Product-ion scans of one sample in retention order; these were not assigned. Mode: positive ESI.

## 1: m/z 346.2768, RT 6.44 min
75.0260; 100 | 286.2195; 59 | 208.0602; 42 | 304.2294; 29 | 117.0730; 16 | 93.0364; 9 | 287.2212; 7

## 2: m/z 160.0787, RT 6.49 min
113.9636; 100 | 118.0317; 40 | 97.9687; 29 | 75.0260; 26 | 92.0525; 21 | 141.9584; 13 | 72.9370; 13 | 133.0647; 10 | 56.9425; 7 | 136.0423; 6

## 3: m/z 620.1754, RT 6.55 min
206.0446; 100 | 208.0601; 92 | 259.0597; 55 | 123.0436; 39 | 432.1100; 38 | 309.0758; 20 | 162.0549; 20 | 243.0654; 11 | 404.1131; 11 | 335.0530; 10

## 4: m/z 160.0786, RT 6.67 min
113.9635; 100 | 118.0316; 36 | 75.0259; 24 | 97.9686; 23 | 92.0524; 19 | 72.9370; 13 | 141.9583; 11 | 133.0647; 8 | 127.9791; 8 | 136.0422; 7

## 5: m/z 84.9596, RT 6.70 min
56.9650; 100 | 67.0542; 79 | 67.0165; 39 | 60.9588; 34

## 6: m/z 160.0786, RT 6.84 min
113.9635; 100 | 118.0317; 42 | 75.0260; 30 | 97.9686; 24 | 92.0524; 22 | 72.9370; 13 | 141.9585; 11 | 56.9424; 9 | 133.0646; 8 | 136.0426; 8

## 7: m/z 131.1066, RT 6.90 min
113.9635; 100 | 72.9370; 84 | 75.0260; 44 | 115.9639; 40 | 84.0807; 25 | 73.0646; 22 | 88.0041; 22 | 78.9989; 11 | 90.9476; 8 | 127.9789; 6

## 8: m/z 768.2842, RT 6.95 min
271.0961; 100 | 222.0759; 93 | 234.0758; 92 | 188.0702; 82 | 137.0597; 36 | 176.0705; 33 | 283.0967; 31 | 252.0860; 30 | 208.0605; 12 | 272.0995; 6

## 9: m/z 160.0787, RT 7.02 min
113.9635; 100 | 118.0317; 41 | 75.0260; 27 | 97.9686; 25 | 92.0525; 22 | 72.9370; 15 | 141.9585; 12 | 136.0422; 8 | 56.9424; 8 | 133.0645; 8

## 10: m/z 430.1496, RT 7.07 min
235.0831; 100 | 190.0863; 77 | 98.9839; 48 | 149.0232; 35 | 135.1013; 27 | 234.0761; 22 | 73.0647; 7 | 410.8280; 6 | 222.1026; 6 | 148.9928; 5

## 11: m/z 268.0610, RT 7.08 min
195.1011; 100 | 177.0910; 60 | 98.9841; 52 | 268.0589; 44 | 249.1121; 25 | 222.0542; 8 | 161.0956; 7 | 181.0502; 6 | 53.9649; 4

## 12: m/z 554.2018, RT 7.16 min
271.0965; 100 | 235.0834; 87 | 190.0860; 75 | 234.0767; 33 | 272.1017; 11 | 137.0599; 11 | 236.0905; 9 | 188.0703; 8 | 287.3170; 7 | 169.8004; 6

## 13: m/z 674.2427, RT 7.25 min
234.0758; 100 | 188.0700; 99 | 222.0755; 96 | 75.0258; 50 | 176.0703; 45 | 252.0864; 31 | 117.0726; 21 | 208.0602; 20 | 206.0818; 8 | 495.1666; 6

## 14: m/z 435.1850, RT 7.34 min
222.0756; 100 | 176.0703; 61 | 188.0701; 58 | 234.0757; 48 | 223.0798; 14 | 157.0836; 14 | 235.0806; 12 | 189.0743; 12 | 161.0597; 10 | 177.0735; 9

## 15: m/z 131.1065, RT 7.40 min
113.9635; 100 | 72.9370; 74 | 75.0259; 41 | 115.9638; 40 | 84.0807; 24 | 73.0647; 22 | 88.0041; 21 | 78.9989; 16 | 127.9790; 8 | 90.9475; 6

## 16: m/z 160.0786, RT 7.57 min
118.0317; 100 | 113.9635; 83 | 75.0260; 67 | 92.0524; 55 | 97.9686; 21 | 136.0422; 17 | 133.0644; 15 | 72.9370; 13 | 74.0419; 12 | 141.9585; 11

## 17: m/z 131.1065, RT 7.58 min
113.9635; 100 | 72.9370; 67 | 75.0259; 54 | 115.9639; 53 | 88.0041; 31 | 84.0807; 26 | 73.0647; 25 | 78.9988; 17 | 127.9790; 9 | 87.0039; 6

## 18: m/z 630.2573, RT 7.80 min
234.0755; 100 | 222.0759; 92 | 188.0703; 84 | 176.0702; 46 | 252.0870; 21 | 208.0603; 20 | 163.0750; 14 | 161.0592; 12 | 235.0800; 5 | 137.0598; 4

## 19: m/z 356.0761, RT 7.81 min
356.0751; 100 | 161.0958; 27 | 249.1844; 23 | 177.0905; 12 | 176.1194; 10 | 118.0774; 5 | 206.0445; 4 | 175.1117; 2 | 163.0387; 1 | 160.1235; 1

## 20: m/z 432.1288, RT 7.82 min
190.0861; 100 | 235.0836; 87 | 234.0762; 23 | 188.0704; 15 | 161.0594; 10 | 151.0390; 9 | 176.0706; 8 | 222.0756; 8 | 192.0782; 8 | 236.0869; 8

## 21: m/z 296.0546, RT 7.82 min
296.0551; 100 | 149.0231; 10 | 123.0435; 9 | 157.0488; 7 | 158.0527; 6 | 209.2355; 5 | 223.0607; 5 | 77.9438; 4 | 52.0124; 4

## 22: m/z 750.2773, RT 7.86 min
271.0961; 100 | 235.0833; 70 | 190.0863; 48 | 234.0760; 44 | 283.0956; 31 | 137.0597; 30 | 272.1017; 28 | 176.0719; 8 | 356.1161; 8 | 188.0701; 8

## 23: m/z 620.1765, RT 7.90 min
208.0604; 100 | 298.0708; 83 | 123.0443; 33 | 206.0454; 16 | 300.0880; 16 | 344.0751; 15 | 259.0606; 14 | 170.9668; 10 | 162.0559; 10 | 363.0857; 9

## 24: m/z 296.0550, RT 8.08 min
296.0555; 100 | 149.0232; 13 | 158.0528; 5 | 166.1088; 3 | 232.9271; 3 | 123.0446; 2

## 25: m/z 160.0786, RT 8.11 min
118.0318; 100 | 113.9637; 65 | 75.0261; 58 | 92.0526; 48 | 97.9688; 14 | 136.0422; 14 | 133.0648; 12 | 74.0420; 12 | 72.9371; 8 | 141.9580; 7

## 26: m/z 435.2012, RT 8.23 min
189.0904; 100 | 207.1009; 68 | 161.0593; 52 | 157.0835; 29 | 137.0595; 21 | 151.0756; 19 | 222.0756; 18 | 123.0441; 9 | 163.0754; 8 | 219.1031; 7

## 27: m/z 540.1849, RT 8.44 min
208.0601; 100 | 299.1270; 33 | 137.0596; 15 | 162.0543; 12 | 161.0593; 9 | 267.1019; 6 | 175.0747; 6 | 281.1172; 5 | 209.0634; 5 | 325.1430; 5

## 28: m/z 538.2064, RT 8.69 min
297.1116; 100 | 219.1015; 38 | 265.0851; 36 | 285.1116; 25 | 311.1274; 23 | 323.1260; 20 | 137.0596; 20 | 298.1152; 11 | 279.1005; 10 | 341.1380; 9

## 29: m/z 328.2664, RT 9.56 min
75.0259; 100 | 98.9840; 80 | 137.0597; 23 | 282.0768; 9 | 286.2196; 8 | 297.0754; 7 | 300.0851; 6 | 93.0363; 6 | 304.2262; 5 | 117.0728; 5

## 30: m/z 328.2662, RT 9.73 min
75.0260; 100 | 98.9839; 87 | 117.0727; 17 | 137.0595; 13 | 93.0367; 6 | 67.0542; 5 | 249.0921; 5 | 131.0486; 5 | 286.2209; 5 | 297.0744; 4

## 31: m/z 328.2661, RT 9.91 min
75.0259; 100 | 98.9840; 63 | 137.0595; 20 | 286.2198; 17 | 177.0546; 17 | 117.0732; 14 | 93.0363; 10 | 304.2317; 6 | 297.0724; 6 | 123.0442; 5

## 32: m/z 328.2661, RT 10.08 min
75.0260; 100 | 98.9841; 31 | 286.2195; 13 | 117.0732; 12 | 93.0365; 9 | 304.2299; 5

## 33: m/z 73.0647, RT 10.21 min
73.0646; 100 | 52.6565; 18

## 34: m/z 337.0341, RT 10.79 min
337.0329; 100 | 109.1010; 13 | 123.1170; 10 | 147.1174; 10 | 301.2167; 8 | 95.0854; 7 | 75.9836; 6

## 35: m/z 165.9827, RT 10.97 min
73.0647; 100 | 59.0493; 44 | 142.9668; 43 | 124.9560; 31 | 149.0232; 16 | 147.0436; 7 | 111.0205; 6 | 84.9595; 6 | 154.0041; 5 | 125.9641; 5

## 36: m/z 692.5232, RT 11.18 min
368.2584; 100 | 347.2552; 29 | 329.2451; 29 | 598.8425; 9 | 343.3249; 9 | 267.3374; 9 | 143.0378; 8 | 75.0263; 6 | 72.8800; 6 | 58.0523; 6

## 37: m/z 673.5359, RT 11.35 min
75.0260; 100 | 117.0728; 29 | 286.2195; 21 | 328.2661; 9 | 304.2298; 8 | 93.0365; 6

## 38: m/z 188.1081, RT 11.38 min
69.0447; 100 | 75.0259; 52 | 145.0587; 37 | 106.9045; 20 | 173.0837; 16 | 147.9309; 15 | 188.1080; 15 | 105.9538; 7 | 77.0216; 5 | 95.0324; 5

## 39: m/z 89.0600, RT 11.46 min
72.0442; 100 | 72.0807; 68 | 70.0649; 65 | 61.0284; 65

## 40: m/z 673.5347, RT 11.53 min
75.0260; 100 | 117.0729; 31 | 286.2194; 20 | 304.2293; 13 | 328.2656; 8 | 93.0367; 7

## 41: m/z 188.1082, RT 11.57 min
69.0448; 100 | 75.0261; 50 | 145.0590; 34 | 106.9044; 19 | 147.9312; 17 | 169.0970; 8 | 188.1070; 8 | 77.0218; 8 | 105.9539; 8 | 173.0842; 7

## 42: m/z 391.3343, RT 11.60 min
149.0231; 100 | 75.0259; 46 | 286.2187; 21 | 117.0729; 17 | 304.2303; 16 | 328.2669; 4

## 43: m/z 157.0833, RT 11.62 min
157.0836; 100 | 115.9638; 12 | 75.0259; 11 | 116.0707; 7 | 102.0910; 3 | 112.0756; 3 | 74.9373; 2 | 106.1312; 2 | 67.8864; 2 | 59.0654; 1

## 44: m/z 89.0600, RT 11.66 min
72.0807; 100 | 61.0284; 96 | 72.0441; 90 | 70.0649; 85 | 89.0593; 48 | 56.0496; 43 | 86.0758; 40

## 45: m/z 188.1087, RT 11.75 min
69.0446; 100 | 75.0259; 51 | 145.0593; 32 | 147.9308; 18 | 106.9041; 16 | 173.0832; 8 | 77.0215; 7 | 188.1062; 7 | 70.0480; 6 | 105.9533; 6

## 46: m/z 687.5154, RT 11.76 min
75.0259; 100 | 117.0726; 34 | 226.1792; 11 | 286.2202; 6 | 328.2652; 4 | 664.6400; 4

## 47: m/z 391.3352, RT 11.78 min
149.0229; 100 | 75.0260; 68 | 286.2194; 28 | 117.0728; 10 | 162.0915; 7 | 129.0326; 6 | 131.1248; 6 | 54.8982; 5

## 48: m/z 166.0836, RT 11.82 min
166.0834; 100 | 73.0646; 56 | 59.0491; 20 | 149.0233; 8 | 124.9563; 7 | 142.9666; 7 | 124.0869; 4 | 111.0202; 4 | 105.0335; 4 | 90.0497; 3

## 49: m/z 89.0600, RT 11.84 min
72.0442; 100 | 70.0651; 51

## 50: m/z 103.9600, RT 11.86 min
60.0808; 100 | 92.0945; 43 | 52.8963; 37

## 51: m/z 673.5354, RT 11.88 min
75.0260; 100 | 117.0728; 30 | 286.2192; 18 | 304.2293; 9 | 328.2657; 7 | 93.0364; 7

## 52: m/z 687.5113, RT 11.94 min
75.0260; 100 | 117.0728; 30 | 286.2202; 15 | 226.1806; 12 | 328.2667; 10 | 304.2302; 5 | 256.2104; 4

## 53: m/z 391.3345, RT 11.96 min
149.0231; 100 | 75.0258; 42 | 286.2191; 28 | 117.0728; 10 | 304.2302; 9 | 264.8808; 5

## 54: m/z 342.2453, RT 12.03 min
75.0261; 100 | 301.1423; 38 | 117.0729; 11 | 256.2073; 9

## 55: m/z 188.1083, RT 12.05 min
69.0447; 100 | 75.0258; 46 | 145.0593; 31 | 147.9310; 21 | 105.9537; 8 | 106.9044; 8 | 169.0960; 7 | 188.1079; 7 | 146.0618; 6 | 146.9794; 5

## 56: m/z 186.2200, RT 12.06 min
69.0447; 100 | 167.0996; 88 | 186.2213; 45 | 143.0633; 39 | 75.0259; 39 | 145.0591; 35 | 168.1022; 27 | 169.0793; 12 | 169.0968; 11 | 144.0643; 10

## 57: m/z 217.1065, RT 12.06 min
217.1048; 100 | 155.0701; 54 | 173.0806; 54 | 111.0438; 24 | 74.0963; 13 | 83.0489; 12 | 148.0409; 7 | 193.0266; 5

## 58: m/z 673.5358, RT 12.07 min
75.0260; 100 | 117.0728; 31 | 286.2189; 16 | 328.2653; 8 | 304.2290; 7 | 93.0366; 5

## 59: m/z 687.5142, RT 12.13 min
75.0260; 100 | 117.0730; 33 | 286.2197; 11 | 328.2664; 10 | 226.1798; 9 | 93.0363; 5

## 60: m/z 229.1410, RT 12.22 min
229.1404; 100 | 187.2257; 12 | 134.0426; 8 | 79.9596; 8 | 164.2081; 7 | 51.0640; 5

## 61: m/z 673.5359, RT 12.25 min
75.0260; 100 | 117.0728; 35 | 286.2190; 22 | 304.2297; 9 | 328.2655; 7 | 93.0364; 7 | 89.0418; 4

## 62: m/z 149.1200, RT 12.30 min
73.0647; 100 | 59.0493; 58 | 121.0283; 5

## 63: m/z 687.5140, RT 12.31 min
75.0260; 100 | 117.0728; 39 | 286.2188; 13 | 226.1800; 11 | 93.0363; 9 | 328.2666; 9 | 304.2303; 8

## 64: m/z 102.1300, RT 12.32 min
102.1277; 100 | 59.0605; 12 | 74.0964; 11 | 58.0652; 5 | 60.0444; 3

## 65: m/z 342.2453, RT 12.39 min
75.0260; 100 | 301.1412; 38 | 117.0727; 12 | 254.1570; 6 | 93.0365; 6 | 315.9491; 5 | 104.0530; 5

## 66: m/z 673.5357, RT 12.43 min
75.0259; 100 | 117.0727; 33 | 286.2189; 19 | 304.2287; 9 | 328.2650; 9 | 93.0366; 5

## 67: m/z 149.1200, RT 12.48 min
73.0647; 100 | 59.0493; 62 | 121.0282; 12

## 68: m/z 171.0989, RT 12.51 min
171.0988; 100 | 89.0704; 13 | 79.9650; 6

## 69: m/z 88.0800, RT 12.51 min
70.0649; 100 | 56.9111; 13 | 55.9564; 11

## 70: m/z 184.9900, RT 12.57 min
167.0997; 100 | 143.0634; 40 | 75.0260; 15 | 69.0447; 13 | 169.0789; 10 | 168.1024; 8

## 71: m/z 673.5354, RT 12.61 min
75.0260; 100 | 117.0728; 31 | 286.2194; 19 | 328.2663; 9 | 304.2300; 9 | 93.0365; 6

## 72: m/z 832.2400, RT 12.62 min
221.0839; 100 | 73.0467; 83 | 281.0504; 72 | 355.0684; 72 | 149.0447; 63 | 299.0614; 44 | 285.0096; 44 | 239.0947; 26 | 225.0430; 22 | 268.9784; 20

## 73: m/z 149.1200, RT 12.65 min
73.0648; 100 | 59.0494; 55 | 121.0284; 5

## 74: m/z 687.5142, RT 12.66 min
75.0260; 100 | 117.0727; 33 | 286.2203; 11 | 328.2663; 8 | 226.1800; 8 | 304.2301; 7 | 93.0364; 6 | 89.0414; 5

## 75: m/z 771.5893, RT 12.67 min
360.2371; 100 | 149.0445; 39 | 361.2388; 15 | 286.2198; 9 | 328.2666; 8

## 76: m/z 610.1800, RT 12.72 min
73.0468; 100 | 221.0840; 100 | 355.0686; 77 | 285.0094; 70 | 281.0505; 51 | 268.9783; 43 | 149.0450; 41 | 299.0603; 25 | 239.0947; 21 | 355.1093; 6

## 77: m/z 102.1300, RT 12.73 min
102.1275; 100 | 74.0963; 13 | 59.0603; 10 | 58.0651; 3 | 80.9147; 2

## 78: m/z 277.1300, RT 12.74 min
157.0496; 100 | 115.0388; 25 | 129.0182; 25 | 232.1272; 7 | 143.0090; 6

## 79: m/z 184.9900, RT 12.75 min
167.0996; 100 | 143.0634; 41 | 75.0260; 20 | 69.0447; 15 | 169.0787; 10

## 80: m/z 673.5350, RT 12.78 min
75.0260; 100 | 117.0729; 32 | 286.2191; 19 | 304.2297; 9 | 328.2650; 9 | 93.0366; 7

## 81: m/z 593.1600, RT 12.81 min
73.0467; 100 | 285.0089; 57 | 221.0835; 36 | 268.9779; 27 | 355.0684; 26 | 281.0508; 21 | 149.0445; 19 | 299.0615; 15 | 91.0571; 14 | 286.0097; 9

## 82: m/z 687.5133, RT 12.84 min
75.0259; 100 | 117.0729; 41 | 286.2202; 13 | 226.1796; 11

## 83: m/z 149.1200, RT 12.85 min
73.0647; 100 | 59.0493; 66 | 121.0283; 5

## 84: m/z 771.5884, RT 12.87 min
360.2370; 100 | 149.0447; 53 | 361.2412; 12 | 328.2657; 11 | 286.2200; 9 | 75.0259; 5 | 167.0555; 4

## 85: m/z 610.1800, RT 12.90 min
73.0467; 100 | 221.0840; 87 | 355.0688; 79 | 285.0091; 68 | 149.0446; 43 | 281.0505; 43 | 268.9778; 32 | 299.0609; 21 | 239.0944; 18 | 356.0696; 10

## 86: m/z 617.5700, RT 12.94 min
359.0672; 100 | 289.0038; 95 | 361.0653; 49 | 360.0650; 46 | 287.0075; 43 | 358.0660; 43 | 357.0685; 31 | 93.9807; 30 | 225.0820; 30 | 570.6213; 29

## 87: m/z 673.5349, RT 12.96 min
75.0260; 100 | 117.0729; 32 | 286.2192; 22 | 328.2653; 9 | 93.0366; 8 | 304.2311; 8

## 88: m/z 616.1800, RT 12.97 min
358.0667; 100 | 359.0649; 100 | 357.0666; 73 | 287.0074; 58 | 360.0649; 56 | 288.0075; 53 | 223.0813; 46 | 289.0047; 38 | 356.0681; 30 | 283.0494; 25

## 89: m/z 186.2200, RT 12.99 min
167.0995; 100 | 69.0447; 74 | 186.2213; 46 | 143.0632; 42 | 168.1018; 42 | 75.0257; 35 | 145.0583; 10 | 103.9554; 10 | 144.9823; 8 | 61.0252; 5

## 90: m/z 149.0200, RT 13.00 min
73.0647; 100 | 149.0231; 83 | 59.0493; 66 | 121.0282; 12 | 106.9572; 11 | 105.9535; 8 | 54.9844; 7 | 85.9359; 6 | 137.9750; 6 | 75.8753; 6

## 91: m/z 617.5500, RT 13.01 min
359.0634; 100 | 360.0660; 81 | 358.0674; 72 | 287.0080; 67 | 289.0045; 62 | 361.0667; 35 | 223.0838; 23 | 285.0455; 22 | 283.0461; 22 | 357.0692; 20

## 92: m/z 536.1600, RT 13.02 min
281.0506; 100 | 149.0447; 59 | 299.0613; 45 | 73.0467; 18 | 221.0838; 16 | 344.9752; 15 | 282.0504; 12 | 223.0636; 8 | 341.0186; 7 | 167.0557; 7

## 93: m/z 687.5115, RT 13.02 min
75.0259; 100 | 117.0728; 38 | 286.2197; 10 | 328.2658; 8 | 93.0364; 7 | 226.1800; 6

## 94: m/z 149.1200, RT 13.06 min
73.0648; 100 | 59.0493; 78 | 121.0285; 11 | 64.0395; 7

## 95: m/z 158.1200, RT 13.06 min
158.1172; 100 | 103.8784; 5 | 50.0750; 5

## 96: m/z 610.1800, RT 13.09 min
73.0467; 100 | 221.0841; 89 | 355.0690; 78 | 285.0092; 65 | 281.0508; 47 | 149.0448; 44 | 268.9780; 29 | 299.0611; 20 | 239.0946; 15 | 266.9984; 12

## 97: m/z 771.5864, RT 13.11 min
360.2371; 100 | 149.0448; 49 | 328.2646; 12 | 286.2200; 7 | 361.2401; 6 | 665.5628; 5 | 607.1949; 4

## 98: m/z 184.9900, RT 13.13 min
167.0997; 100 | 143.0634; 50 | 75.0259; 15 | 69.0448; 12 | 169.0788; 9

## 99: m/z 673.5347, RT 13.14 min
75.0260; 100 | 117.0729; 33 | 286.2196; 20 | 304.2304; 10 | 328.2654; 9 | 93.0366; 7

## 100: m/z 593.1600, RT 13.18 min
73.0467; 100 | 285.0092; 66 | 221.0841; 33 | 355.0690; 33 | 268.9781; 32 | 281.0515; 22 | 149.0444; 13 | 239.0943; 13 | 91.0571; 10 | 299.0607; 10

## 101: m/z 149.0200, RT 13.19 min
73.0647; 100 | 149.0231; 51 | 59.0493; 47 | 121.0282; 12

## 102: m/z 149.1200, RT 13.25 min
73.0647; 100 | 59.0493; 56 | 121.0282; 29 | 92.8892; 6

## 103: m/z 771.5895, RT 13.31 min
360.2376; 100 | 149.0449; 40 | 328.2647; 14 | 286.2199; 8 | 361.2374; 6 | 75.0260; 5

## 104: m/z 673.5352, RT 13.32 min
75.0260; 100 | 117.0729; 30 | 286.2191; 22 | 304.2299; 10 | 328.2661; 8 | 93.0366; 6

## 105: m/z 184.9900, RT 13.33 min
167.0996; 100 | 143.0634; 42 | 75.0261; 16 | 69.0447; 13 | 169.0785; 9 | 168.1023; 5

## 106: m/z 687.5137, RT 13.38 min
75.0260; 100 | 117.0731; 31 | 286.2205; 12 | 226.1800; 5 | 93.0366; 5 | 328.2675; 5

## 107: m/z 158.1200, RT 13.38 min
158.1174; 100 | 55.9369; 4

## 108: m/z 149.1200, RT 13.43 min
73.0647; 100 | 59.0494; 46 | 121.0279; 8 | 66.0844; 5

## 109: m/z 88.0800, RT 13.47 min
70.0651; 100 | 66.9471; 24

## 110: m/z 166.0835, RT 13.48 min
166.0842; 100 | 73.0645; 56 | 59.0491; 12

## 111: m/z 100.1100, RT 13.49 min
59.0606; 100 | 100.1120; 65 | 83.0852; 18 | 55.0543; 6 | 80.9781; 4

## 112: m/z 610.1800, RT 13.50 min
73.0467; 100 | 355.0686; 94 | 221.0838; 89 | 285.0087; 72 | 281.0504; 48 | 149.0443; 45 | 268.9780; 37 | 239.0950; 23 | 299.0615; 20 | 344.9768; 9

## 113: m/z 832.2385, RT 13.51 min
221.0844; 100 | 355.0694; 81 | 73.0467; 73 | 281.0501; 60 | 149.0447; 52 | 285.0089; 44 | 299.0616; 25 | 225.0434; 22 | 341.0169; 21 | 239.0948; 20

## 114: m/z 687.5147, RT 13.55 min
75.0260; 100 | 117.0728; 29 | 286.2195; 11 | 93.0363; 6 | 226.1804; 5 | 304.2292; 4

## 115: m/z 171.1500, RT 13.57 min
171.1488; 100 | 89.0704; 35 | 72.0440; 21 | 135.0663; 17 | 158.0774; 17 | 164.0242; 16 | 61.9919; 11

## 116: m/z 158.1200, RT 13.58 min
158.1171; 100 | 97.0557; 5 | 83.8711; 5 | 102.8568; 4 | 95.8965; 4 | 104.9339; 4 | 87.9837; 4

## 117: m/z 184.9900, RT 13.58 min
167.0997; 100 | 143.0633; 43 | 75.0261; 17 | 69.0447; 11 | 169.0795; 7

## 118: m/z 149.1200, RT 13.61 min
73.0647; 100 | 59.0493; 63 | 105.0329; 11 | 144.9588; 7 | 114.1517; 6 | 65.0080; 5

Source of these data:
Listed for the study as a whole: Bacteria, Fungi
MS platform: Q Exactive Plus
Method: reverse phase LC-MS/MS, Q Exactive Plus
Extract: 50% methanol soak
Material: wood shavings extract
Data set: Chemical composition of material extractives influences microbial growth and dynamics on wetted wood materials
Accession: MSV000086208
